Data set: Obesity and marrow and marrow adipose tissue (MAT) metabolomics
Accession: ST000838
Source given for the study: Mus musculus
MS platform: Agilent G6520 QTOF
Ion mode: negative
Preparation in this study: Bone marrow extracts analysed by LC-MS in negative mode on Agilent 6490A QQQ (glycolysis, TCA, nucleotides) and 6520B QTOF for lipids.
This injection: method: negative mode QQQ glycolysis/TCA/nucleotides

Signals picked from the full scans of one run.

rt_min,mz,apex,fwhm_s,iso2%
4.87,598.644,2.7e3,16,-
4.87,544.740,2.3e3,44,-
4.87,572.758,2.0e3,5,-
4.87,424.718,1.9e3,12,-
4.87,606.694,1.9e3,14,-
4.87,400.884,1.6e3,17,-
4.88,270.976,3.7e3,33,-
4.88,115.025,2.6e3,15,-
4.88,624.692,2.5e3,8,-
4.88,648.600,2.4e3,11,-
4.88,380.926,2.0e3,19,-
4.88,260.848,1.6e3,11,-
4.90,340.934,3.9e3,57,-
4.90,658.604,2.6e3,12,-
4.90,456.853,2.0e3,37,-
4.90,480.721,1.6e3,8,-
4.90,556.920,1.5e3,10,-
4.92,590.645,2.8e3,11,-
4.92,684.658,2.2e3,11,-
4.92,670.677,2.2e3,7,-
4.92,682.660,2.0e3,13,-
4.92,580.680,1.9e3,8,-
4.92,452.948,1.7e3,14,-
4.92,598.791,1.7e3,14,-
4.92,778.645,1.7e3,10,-
4.92,600.793,1.7e3,10,-
4.92,536.687,1.6e3,15,-
4.92,422.855,1.6e3,34,-
4.93,338.939,6.0e3,62,-
4.93,368.877,3.0e3,61,-
4.93,346.903,2.7e3,59,-
4.93,532.677,2.4e3,58,-
4.93,592.634,2.3e3,45,-
4.93,426.835,2.2e3,56,-
4.93,542.743,1.8e3,23,-
4.93,474.716,1.7e3,26,-
4.93,480.813,1.6e3,9,-
4.95,296.928,3.8e3,65,-
4.95,284.885,3.3e3,78,-
4.95,344.841,3.1e3,91,-
4.95,774.508,2.5e3,10,-
4.95,588.649,2.4e3,20,-
4.95,316.952,2.3e3,20,-
4.95,716.555,1.9e3,5,-
4.95,688.656,1.7e3,7,-
4.95,888.446,1.7e3,8,-
4.95,534.677,1.6e3,15,-
4.95,508.916,1.6e3,9,-
4.95,398.953,1.6e3,30,-
4.97,398.892,2.9e3,63,-
4.97,714.565,2.4e3,30,-
4.97,650.596,2.3e3,10,-
4.97,660.659,2.0e3,6,-
4.97,762.538,2.0e3,10,-
4.97,890.445,1.7e3,13,-
4.97,516.801,1.6e3,17,-
4.98,790.450,3.2e3,9,-
4.98,432.726,3.0e3,83,-
4.98,764.520,2.6e3,7,-
4.98,636.643,2.3e3,14,-
4.98,428.908,2.1e3,38,-
4.98,610.733,2.0e3,9,-
4.98,814.504,1.9e3,8,-
4.98,744.602,1.8e3,7,-
4.98,788.600,1.8e3,8,-
4.98,568.735,1.8e3,8,-
4.98,508.839,1.7e3,7,-
4.98,948.406,1.6e3,10,-
5.00,598.630,3.0e3,13,-
5.00,308.928,2.9e3,57,-
5.00,782.487,2.9e3,10,-
5.00,344.908,2.8e3,14,-
5.00,590.639,2.7e3,6,-
5.00,256.935,2.5e3,68,-
5.00,626.696,2.4e3,23,-
5.00,602.695,2.4e3,32,-
5.00,426.918,2.2e3,18,-
5.00,436.853,2.2e3,4,-
5.00,768.521,2.1e3,9,-
5.02,298.925,2.6e3,65,-
5.02,434.724,2.5e3,79,-
5.02,530.682,2.5e3,36,-
5.02,318.947,1.9e3,48,-
5.02,462.758,1.8e3,36,-
5.02,492.820,1.7e3,13,-
5.03,226.925,5.0e3,73,-
5.03,396.898,2.9e3,65,-
5.03,774.497,2.8e3,11,-
5.03,402.800,2.3e3,87,-
5.03,370.945,2.2e3,46,-
5.03,770.523,2.2e3,15,-
5.03,634.657,2.2e3,7,-
5.03,514.810,2.1e3,41,-
5.03,494.820,2.0e3,21,-
5.03,318.805,1.9e3,44,-
5.03,372.856,1.8e3,37,-
5.03,610.723,1.8e3,25,-
5.03,880.446,1.7e3,8,-
5.03,800.561,1.7e3,8,-
5.03,728.644,1.6e3,9,-
5.03,786.600,1.6e3,4,-
5.05,764.509,2.8e3,11,-
5.05,778.490,2.7e3,9,-
5.05,274.881,2.7e3,67,-
5.05,766.506,2.6e3,9,-
5.05,578.671,2.5e3,24,-
5.05,708.556,2.1e3,14,-
5.05,486.786,2.0e3,44,-
5.05,566.724,2.0e3,29,-
5.05,472.719,2.0e3,67,-
5.05,600.694,2.0e3,6,-
5.05,712.568,2.0e3,15,-
5.05,454.858,1.7e3,34,-
5.05,718.606,1.6e3,7,-
5.05,1006.362,1.6e3,7,-
5.05,460.836,1.5e3,8,-
5.05,354.887,1.5e3,12,-
5.07,368.951,3.3e3,41,-
5.07,316.890,2.9e3,73,-
5.07,646.599,2.7e3,8,-
5.07,772.520,2.6e3,25,-
5.07,650.584,2.6e3,7,-
5.07,840.434,2.6e3,13,-
5.07,596.649,2.5e3,63,-
5.07,366.888,2.1e3,63,-
5.07,428.828,2.0e3,51,-
5.07,262.909,2.0e3,12,-
5.07,372.769,1.8e3,65,-
5.07,1008.339,1.7e3,6,-
5.08,639.564,1.9e3,8,-
5.08,580.669,1.8e3,15,-
5.08,1058.277,1.8e3,6,-
5.08,788.582,1.7e3,5,-
5.08,890.434,1.5e3,18,-
5.10,314.895,3.2e3,72,-
5.10,724.519,3.1e3,21,-
5.10,670.552,3.0e3,57,-
5.10,286.881,2.9e3,74,-
5.10,830.480,2.3e3,17,-
5.10,228.985,1.9e3,35,-
5.10,710.564,1.8e3,16,-
5.10,434.863,1.7e3,19,-
5.10,616.649,1.7e3,9,-
5.12,228.922,3.2e3,69,-
5.12,588.636,3.1e3,25,-
5.12,654.606,3.0e3,63,-
5.12,538.679,2.2e3,8,-
5.12,832.475,2.1e3,14,-
5.12,294.844,1.9e3,48,-
5.12,696.597,1.9e3,6,-
5.12,518.793,1.9e3,10,-
5.12,402.868,1.9e3,19,-
5.12,812.501,1.7e3,9,-
5.12,170.963,1.7e3,8,-
5.12,888.437,1.5e3,18,-
5.13,784.479,3.4e3,24,-
5.13,206.940,2.4e3,118,-
5.13,682.641,2.3e3,10,-
5.13,264.901,1.9e3,25,-
5.13,318.939,1.9e3,10,-
5.13,879.448,1.9e3,8,-
5.13,826.445,1.8e3,5,-
5.13,288.944,1.8e3,5,-
5.13,550.779,1.6e3,9,-
5.15,606.602,4.2e3,75,-
5.15,610.598,4.0e3,70,-
5.15,552.642,3.3e3,31,-
5.15,342.845,2.9e3,56,-
5.15,636.630,2.3e3,6,-
5.15,614.573,2.2e3,8,-
5.15,484.793,2.1e3,49,-
5.15,518.718,2.1e3,43,-
5.15,966.336,2.0e3,9,-
5.15,720.516,2.0e3,37,-
5.15,1032.277,2.0e3,5,-
5.15,376.765,1.9e3,66,-
5.15,702.571,1.8e3,6,-
5.15,144.968,1.6e3,22,-
5.15,756.523,1.5e3,8,-
5.17,656.598,3.5e3,52,-
5.17,426.909,2.2e3,22,-
5.17,884.406,2.0e3,8,-
5.17,900.393,2.0e3,42,-
5.17,576.673,1.8e3,12,-
5.17,1090.236,1.8e3,5,-
5.17,1060.267,1.8e3,6,-
5.17,400.804,1.7e3,52,-
5.17,898.403,1.7e3,28,-
5.17,634.648,1.7e3,10,-
5.17,821.456,1.6e3,5,-
5.18,728.510,2.6e3,46,-
5.18,612.609,2.5e3,7,-
5.18,646.588,2.5e3,6,-
5.18,999.300,2.4e3,9,-
5.18,704.568,2.4e3,14,-
5.18,1012.311,1.9e3,20,-
5.18,488.777,1.7e3,21,-
5.18,725.519,1.6e3,13,-
5.18,458.764,1.6e3,30,-
5.20,1000.300,2.5e3,10,-
5.20,840.444,2.4e3,9,-
5.20,662.646,2.3e3,18,-
5.20,716.551,2.2e3,16,-
5.20,942.354,2.1e3,8,-
5.20,436.871,1.9e3,9,-
5.20,546.736,1.8e3,10,-
5.20,670.681,1.8e3,24,-
5.20,814.465,1.8e3,7,-
5.20,664.642,1.8e3,21,-
5.20,669.546,1.8e3,20,-
5.20,712.565,1.8e3,10,-
5.20,696.584,1.7e3,9,-
5.20,812.485,1.6e3,8,-
5.20,731.527,1.6e3,9,-
5.22,648.566,3.2e3,7,-
5.22,764.489,3.2e3,5,-
5.22,204.944,2.9e3,129,-
5.22,768.489,2.4e3,8,-
5.22,1148.195,2.1e3,7,-
5.22,1142.220,1.9e3,7,-
5.22,1089.232,1.9e3,8,-
5.22,404.863,1.9e3,46,-
5.22,1008.322,1.9e3,13,-
5.22,260.985,1.7e3,13,-
5.22,760.484,1.6e3,18,-
5.22,755.487,1.6e3,21,-
5.23,540.644,3.7e3,20,-
5.23,664.559,3.5e3,68,-
5.23,258.997,2.8e3,59,-
5.23,662.556,2.7e3,25,-
5.23,344.905,2.6e3,43,-
5.23,768.505,2.4e3,15,-
5.23,316.953,2.2e3,36,-
5.23,785.475,2.1e3,14,-
5.23,834.455,1.9e3,6,-
5.23,960.345,1.8e3,25,-
5.23,374.848,1.8e3,27,-
5.23,964.338,1.7e3,10,-
5.23,1080.262,1.7e3,10,-
5.23,374.912,1.6e3,9,-
5.25,320.863,3.3e3,106,-
5.25,772.506,2.5e3,14,-
5.25,636.638,2.0e3,16,-
5.25,832.455,2.0e3,28,-
5.25,1016.317,1.7e3,7,-
5.25,1078.267,1.7e3,5,-
5.25,904.375,1.7e3,12,-
5.25,1018.310,1.6e3,12,-
5.25,673.532,1.6e3,9,-
5.27,548.644,4.6e3,74,-
5.27,764.475,3.2e3,6,-
5.27,724.519,2.8e3,41,-
5.27,722.522,2.5e3,54,-
5.27,908.374,2.3e3,8,-
5.27,836.443,2.3e3,14,-
5.27,530.679,2.2e3,25,-
5.27,262.904,2.2e3,48,-
5.27,1054.284,1.9e3,13,-
5.27,815.444,1.8e3,16,-
5.27,843.424,1.7e3,13,-
5.27,813.445,1.6e3,22,-
5.27,538.666,1.6e3,19,-
5.27,878.433,1.6e3,7,-
5.28,590.631,3.2e3,19,-
5.28,598.614,3.0e3,11,-
5.28,998.305,3.0e3,6,-
5.28,552.644,3.0e3,42,-
5.28,880.405,2.6e3,13,-
5.28,706.556,2.3e3,11,-
5.28,770.504,2.2e3,10,-
5.28,430.724,2.1e3,85,-
5.28,434.863,2.0e3,28,-
5.28,906.379,2.0e3,9,-
5.28,438.786,1.9e3,22,-
5.30,666.558,3.9e3,66,-
5.30,780.471,3.4e3,76,-
5.30,726.515,3.3e3,43,-
5.30,840.429,2.6e3,10,-
5.30,1118.223,2.1e3,6,-
5.30,376.907,2.1e3,46,-
5.30,434.867,1.9e3,11,-
5.30,958.350,1.9e3,27,-
5.30,496.740,1.8e3,6,-
5.30,642.569,1.7e3,8,-
5.30,660.658,1.7e3,16,-
5.30,954.356,1.6e3,13,-
5.32,784.470,3.7e3,49,-
5.32,938.357,2.4e3,14,-
5.32,785.459,2.1e3,23,-
5.32,667.543,2.0e3,36,-
5.32,1016.306,1.7e3,16,-
5.32,817.446,1.7e3,6,-
5.32,956.362,1.7e3,20,-
5.33,668.552,3.9e3,66,-
5.33,778.467,3.5e3,78,-
5.33,546.637,3.2e3,71,-
5.33,842.431,2.6e3,53,-
5.33,640.557,2.1e3,10,-
5.33,846.423,1.9e3,31,-
5.33,249.033,1.8e3,8,-
5.33,643.557,1.7e3,21,-
5.33,962.337,1.7e3,14,-
5.33,668.680,1.6e3,6,-
5.35,550.642,4.8e3,67,-
5.35,322.859,3.9e3,119,-
5.35,782.474,3.7e3,58,-
5.35,374.767,2.6e3,85,-
5.35,848.422,2.2e3,12,-
5.35,902.382,2.1e3,29,-
5.35,378.823,2.0e3,53,-
5.35,175.044,1.9e3,31,-
5.35,758.478,1.8e3,16,-
5.35,704.549,1.7e3,11,-
5.37,608.600,5.2e3,73,-
5.37,1012.295,1.9e3,62,-
5.37,642.558,1.7e3,15,-
5.37,727.501,1.6e3,15,-
5.37,238.025,1.5e3,14,-
5.38,490.685,3.8e3,76,-
5.38,646.565,2.9e3,9,-
5.38,378.916,2.0e3,8,-
5.38,1104.253,1.9e3,28,-
5.38,669.536,1.8e3,35,-
5.38,818.458,1.7e3,8,-
5.40,671.536,1.8e3,32,-
5.40,135.045,1.7e3,11,-
5.40,816.452,1.6e3,5,-
5.42,766.466,5.2e3,12,-
5.42,786.468,3.3e3,66,-
5.42,640.570,1.7e3,15,-
5.43,542.631,4.6e3,87,-
5.43,129.050,3.8e3,87,-
5.43,492.683,3.6e3,73,-
5.43,590.620,2.8e3,5,-
5.43,436.858,2.3e3,11,-
5.43,651.621,1.7e3,22,-
5.43,756.481,1.7e3,10,-
5.43,708.528,1.6e3,11,-
5.43,364.760,1.6e3,10,-
5.45,292.847,3.5e3,78,-
5.45,788.446,3.2e3,153,-
5.45,658.565,3.0e3,23,-
5.45,1010.295,2.2e3,90,-
5.45,378.910,1.6e3,9,-
5.46,838.432,2.4e3,22,-
5.46,836.430,2.3e3,14,-
5.46,639.559,1.9e3,37,-
5.46,641.556,1.8e3,40,-
5.46,785.468,1.8e3,21,-
5.46,1068.254,1.7e3,14,-
5.48,776.466,4.0e3,61,-
5.48,544.628,3.8e3,82,-
5.48,675.521,3.1e3,23,-
5.48,733.475,2.4e3,14,-
5.50,768.464,3.4e3,18,-
5.50,215.037,2.9e3,13,-
5.50,730.508,2.5e3,36,-
5.50,996.317,2.5e3,18,-
5.50,886.381,2.0e3,13,-
5.50,592.612,1.8e3,12,-
5.50,887.458,1.7e3,9,-
5.50,1111.269,1.6e3,18,-
5.51,937.360,1.9e3,14,-
5.51,1131.741,1.5e3,6,-
5.55,600.591,4.6e3,75,-
5.55,602.590,4.0e3,52,-
5.55,482.674,3.8e3,82,-
5.55,604.592,3.2e3,68,-
5.55,272.882,3.1e3,89,-
5.55,366.755,2.6e3,88,-
5.55,718.515,1.7e3,19,-
5.56,248.839,6.2e3,89,-
5.56,646.554,3.5e3,13,-
5.56,486.667,3.3e3,77,-
5.56,662.550,2.6e3,54,-
5.56,789.468,2.4e3,38,-
5.56,488.680,2.2e3,85,-
5.56,310.792,2.1e3,77,-
5.56,834.428,2.0e3,44,-
5.56,1006.298,1.6e3,30,-
5.58,426.711,4.0e3,95,-
5.58,774.475,3.4e3,76,-
5.58,762.476,2.6e3,19,-
5.58,612.600,2.4e3,10,-
5.58,492.819,1.8e3,87,-
5.58,945.321,1.7e3,5,-
5.58,320.952,1.7e3,8,-
5.60,1104.871,1.8e3,25,-
5.60,1171.205,1.7e3,15,-
5.60,994.353,1.6e3,29,-
5.60,770.481,1.6e3,18,-
5.61,660.549,2.8e3,66,-
5.61,996.320,2.6e3,8,-
5.61,290.851,2.5e3,79,-
5.61,672.546,2.3e3,21,-
5.61,649.629,2.3e3,9,-
5.61,498.725,1.9e3,32,-
5.61,964.345,1.8e3,8,-
5.61,761.457,1.8e3,129,-
5.61,494.684,1.7e3,12,-
